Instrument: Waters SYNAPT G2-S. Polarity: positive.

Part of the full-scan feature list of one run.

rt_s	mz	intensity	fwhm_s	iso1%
941	212.234	6.3e2	101	-
941	353.130	5.5e2	30	-
941	703.529	4.9e2	46	-
941	200.089	4.9e2	55	-
941	242.280	4.5e2	48	-
941	307.056	4.4e2	21	-
941	167.034	4.1e2	16	-
942	373.119	5.1e2	7	-
942	167.068	4.8e2	75	-
943	257.080	7.6e2	118	-
943	251.038	6.7e2	42	-
943	263.096	5.8e2	22	-
943	153.089	4.9e2	57	-
943	577.117	4.5e2	83	-
944	350.194	4.9e2	30	-
944	470.132	4.6e2	6	-
944	430.146	4.5e2	12	-
944	564.351	4.3e2	18	-
945	231.027	5.3e2	48	-
945	170.079	5.1e2	63	-
945	189.055	4.1e2	25	-
945	372.088	4.1e2	18	-
945	308.105	4.0e2	8	-
946	191.070	8.1e2	110	-
946	417.162	6.4e2	102	-
946	251.096	5.7e2	51	-
946	332.182	5.4e2	24	-
946	256.114	5.0e2	90	-
947	258.076	7.9e2	81	-
947	471.112	6.1e2	26	-
947	307.040	6.0e2	21	-
947	395.115	5.3e2	26	-
947	764.206	4.8e2	58	-
947	325.143	4.6e2	9	-
947	531.524	4.2e2	20	-
947	506.269	3.9e2	12	-
948	526.423	5.7e2	121	-
948	239.088	5.5e2	25	-
948	332.303	5.2e2	15	-
948	373.129	4.8e2	18	-
948	615.444	4.8e2	18	-
948	360.123	4.4e2	8	-
948	163.041	4.1e2	12	-
949	150.025	4.7e2	36	-
949	187.040	4.7e2	11	-
949	402.216	4.6e2	6	-
949	276.093	4.3e2	15	-
950	243.131	9.6e2	113	-
950	308.181	5.5e2	28	-
950	151.113	5.1e2	43	-
950	238.104	5.1e2	57	-
951	236.087	7.5e2	28	-
951	361.135	6.7e2	9	-
951	297.140	6.5e2	150	-
951	618.339	5.3e2	56	-
951	300.213	4.2e2	24	-
951	209.169	4.1e2	13	-
951	351.087	4.0e2	11	-
951	249.120	4.0e2	28	-
953	364.137	1.0e3	27	-
953	250.104	6.1e2	56	-
953	500.475	5.5e2	80	-
953	707.122	4.1e2	21	-
953	209.078	4.1e2	41	-
954	539.155	7.9e2	64	-
954	580.287	4.2e2	18	-
954	523.592	4.2e2	19	-
955	332.111	7.4e2	32	-
955	482.397	5.0e2	137	-
955	732.537	4.2e2	14	-
955	221.079	4.2e2	6	-
956	301.068	6.3e2	47	-
956	328.116	5.8e2	43	-
957	333.055	9.9e2	20	-
957	348.081	5.9e2	16	-
957	184.095	5.1e2	24	-
957	453.202	5.1e2	20	-
957	205.050	4.7e2	58	-
957	199.178	4.1e2	5	-
957	253.115	4.0e2	19	-
958	489.311	4.6e2	39	-
958	801.236	4.5e2	37	-
958	277.046	4.3e2	27	-
958	385.123	4.1e2	23	-
959	225.120	7.2e2	94	-
959	349.133	7.1e2	70	-
959	317.083	6.1e2	29	-
959	195.080	4.5e2	26	-
960	232.093	1.1e3	43	-
960	133.062	7.1e2	64	-
960	401.129	5.4e2	17	-
960	707.584	4.9e2	12	-
960	651.560	4.6e2	5	-
960	232.065	4.4e2	47	-
960	307.055	4.2e2	25	-
960	302.041	4.2e2	31	-
961	335.136	1.0e3	20	-
961	402.403	9.7e2	169	-
961	317.100	7.4e2	37	-
961	781.138	5.9e2	50	-
961	746.554	5.4e2	17	-
961	277.067	5.1e2	39	-
961	327.079	4.5e2	12	-
962	689.188	1.1e3	148	-
962	366.153	6.4e2	11	-
962	363.367	6.0e2	47	-
962	615.168	5.3e2	17	-
962	347.072	4.8e2	8	-
962	824.758	4.3e2	23	-
963	556.434	8.1e2	23	-
963	644.485	7.2e2	108	-
963	181.083	5.7e2	54	-
963	311.097	5.5e2	13	-
963	346.342	4.9e2	70	-
963	345.112	4.8e2	13	-
963	319.128	4.6e2	11	-
963	421.230	4.5e2	6	-
963	332.351	4.4e2	9	-
963	360.328	4.1e2	8	-
963	817.655	4.0e2	20	-
965	570.589	1.1e3	58	-
965	792.661	6.5e2	48	-
965	314.167	4.9e2	16	-
965	403.145	4.4e2	17	-
965	845.687	4.2e2	27	-
966	294.141	5.8e2	48	-
966	228.102	4.8e2	50	-
966	316.117	4.8e2	25	-
966	113.058	4.2e2	7	-
966	215.072	4.0e2	7	-
967	348.085	8.0e2	9	-
967	277.113	8.0e2	138	-
967	540.438	4.7e2	7	-
967	584.466	4.4e2	8	-
967	354.281	4.0e2	11	-
968	348.321	9.6e2	9	-
968	291.082	6.4e2	73	-
968	681.572	5.8e2	7	69
968	332.180	4.8e2	8	-
968	388.124	4.7e2	7	-
968	128.069	4.4e2	35	-
968	211.094	4.2e2	41	-
969	238.044	5.4e2	8	-
969	210.182	4.1e2	11	-
970	282.046	9.0e2	12	-
970	417.106	8.3e2	10	-
970	395.116	5.2e2	24	-
970	242.280	4.7e2	36	-
971	347.128	6.4e2	43	-
972	361.084	6.3e2	25	-
972	209.169	5.8e2	34	-
972	531.524	4.4e2	54	-
973	275.045	6.3e2	34	-
973	308.182	4.3e2	22	-
974	637.459	4.8e2	19	-
974	474.130	4.3e2	9	-
975	580.287	4.4e2	12	-
975	405.093	4.0e2	11	-
977	227.180	6.1e2	107	-
977	263.094	5.7e2	12	-
977	366.157	5.1e2	16	-
978	399.244	6.8e2	13	-
978	267.117	5.8e2	48	-
978	349.127	4.3e2	8	-
978	277.101	4.3e2	11	-
979	353.125	9.0e2	18	-
979	502.490	6.1e2	69	-
979	402.216	5.3e2	19	-
979	285.214	4.9e2	37	-
979	199.106	4.4e2	22	-
980	209.086	8.5e2	29	-
980	289.086	7.2e2	39	-
980	317.041	5.2e2	8	-
980	319.126	5.1e2	48	-
980	831.667	4.6e2	31	-
980	328.152	4.5e2	42	-
980	314.162	4.0e2	7	-
981	841.654	4.7e2	9	-
981	284.087	4.2e2	11	-
983	233.044	8.4e2	137	-
983	414.162	6.8e2	43	-
983	368.176	5.5e2	84	-
984	376.090	9.2e2	12	-
984	366.404	7.5e2	45	-
984	180.061	5.7e2	49	-
984	306.051	4.0e2	14	-
985	416.146	5.7e2	26	-
985	345.076	5.5e2	9	-
985	401.098	4.7e2	24	-
985	436.140	4.3e2	8	-
986	377.092	9.2e2	21	-
986	332.060	8.0e2	15	-
986	710.196	4.4e2	49	-
986	327.377	4.1e2	39	-
987	666.579	9.8e2	7	-
987	615.170	5.0e2	18	-
987	183.082	4.9e2	13	-
987	267.070	4.8e2	48	-
987	167.068	4.6e2	15	-
987	408.174	4.4e2	27	-
